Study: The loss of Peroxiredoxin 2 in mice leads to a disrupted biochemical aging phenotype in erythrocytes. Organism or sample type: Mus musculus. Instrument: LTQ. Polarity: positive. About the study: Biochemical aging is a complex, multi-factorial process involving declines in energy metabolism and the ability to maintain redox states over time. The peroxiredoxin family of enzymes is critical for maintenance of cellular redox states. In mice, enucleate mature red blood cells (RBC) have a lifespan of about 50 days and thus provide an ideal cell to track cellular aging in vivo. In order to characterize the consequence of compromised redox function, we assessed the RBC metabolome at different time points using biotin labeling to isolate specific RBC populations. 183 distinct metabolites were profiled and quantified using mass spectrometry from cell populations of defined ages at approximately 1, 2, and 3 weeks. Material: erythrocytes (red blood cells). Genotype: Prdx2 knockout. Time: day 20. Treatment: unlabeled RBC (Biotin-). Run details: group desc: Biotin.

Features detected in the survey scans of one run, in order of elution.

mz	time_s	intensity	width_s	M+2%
735.5	319	1.7e4	10	-
527.2	319	1.5e4	3	-
541.5	319	1.1e4	5	-
222.2	319	1.0e4	4	-
390.4	320	5.4e4	11	-
244.1	320	5.3e4	5	-
464.0	320	3.7e4	10	-
971.6	320	3.5e4	3	-
728.8	320	3.5e4	3	-
823.6	320	2.8e4	3	-
534.3	320	2.2e4	6	-
511.3	320	1.9e4	7	-
782.2	320	1.8e4	3	-
104.2	320	1.7e4	20	-
589.3	320	1.3e4	5	-
911.0	320	9.1e3	3	-
302.1	320	5.6e4	7	-
727.2	320	4.6e4	3	-
835.4	320	4.4e4	12	-
245.1	320	4.1e4	9	-
378.2	320	3.9e4	5	-
504.3	320	3.1e4	5	-
969.1	320	1.9e4	8	-
809.2	320	1.8e4	3	-
506.1	320	1.6e4	4	-
950.5	320	1.3e4	3	-
686.7	320	1.3e4	6	-
278.3	321	4.3e4	12	-
778.6	321	2.5e4	2	-
757.4	321	2.5e4	3	-
184.2	321	2.4e4	7	-
265.2	321	2.0e4	6	-
404.2	321	1.9e4	11	-
430.3	321	1.9e4	8	-
540.1	321	1.9e4	4	-
544.2	321	1.9e4	5	-
683.7	321	1.6e4	3	-
887.5	321	1.6e4	7	-
680.7	321	1.6e4	4	-
537.8	321	1.6e4	4	-
890.6	321	1.3e4	5	-
456.1	321	4.6e4	5	-
500.1	321	2.5e4	5	-
461.3	321	1.8e4	11	-
513.4	321	1.8e4	5	-
637.4	321	1.5e4	5	-
150.2	321	4.1e4	22	-
651.4	321	3.8e4	2	-
295.3	321	3.6e4	6	-
807.4	321	3.2e4	10	-
510.3	321	2.8e4	10	-
767.7	321	2.8e4	3	-
778.0	321	2.6e4	2	-
296.2	321	2.2e4	13	-
822.4	321	2.0e4	2	-
682.5	321	1.9e4	5	-
594.3	321	1.8e4	13	-
649.6	321	1.6e4	4	-
618.6	321	1.4e4	5	-
132.2	321	1.2e4	3	-
645.8	322	5.8e4	2	-
114.2	322	3.8e4	22	-
455.1	322	3.7e4	13	-
388.2	322	3.1e4	14	-
223.2	322	3.1e4	9	-
638.3	322	2.6e4	4	-
788.5	322	2.5e4	3	-
684.8	322	2.2e4	5	-
668.3	322	1.9e4	3	-
192.2	322	1.5e4	3	-
616.3	322	1.5e4	7	-
707.3	322	1.5e4	4	-
663.4	322	1.4e4	2	-
407.3	322	4.0e4	3	-
447.3	322	3.9e4	4	-
293.2	322	3.7e4	4	-
358.2	322	3.5e4	6	-
402.3	322	3.3e4	21	-
241.2	322	3.2e4	7	-
285.3	322	2.9e4	21	-
817.2	322	2.7e4	1	-
517.3	322	2.2e4	3	-
737.9	322	2.1e4	5	-
826.6	322	2.0e4	4	-
736.4	322	2.0e4	5	-
467.6	322	1.9e4	5	-
780.3	322	1.8e4	5	-
762.9	322	1.6e4	4	-
387.3	323	5.4e4	3	-
303.3	323	4.2e4	2	-
520.2	323	4.1e4	2	-
386.2	323	4.0e4	3	-
287.1	323	4.0e4	3	-
688.5	323	2.5e4	8	-
798.3	323	2.3e4	6	-
157.2	323	2.2e4	24	-
759.2	323	2.1e4	5	-
664.2	323	2.0e4	8	-
282.2	323	1.9e4	6	-
677.4	323	1.5e4	2	-
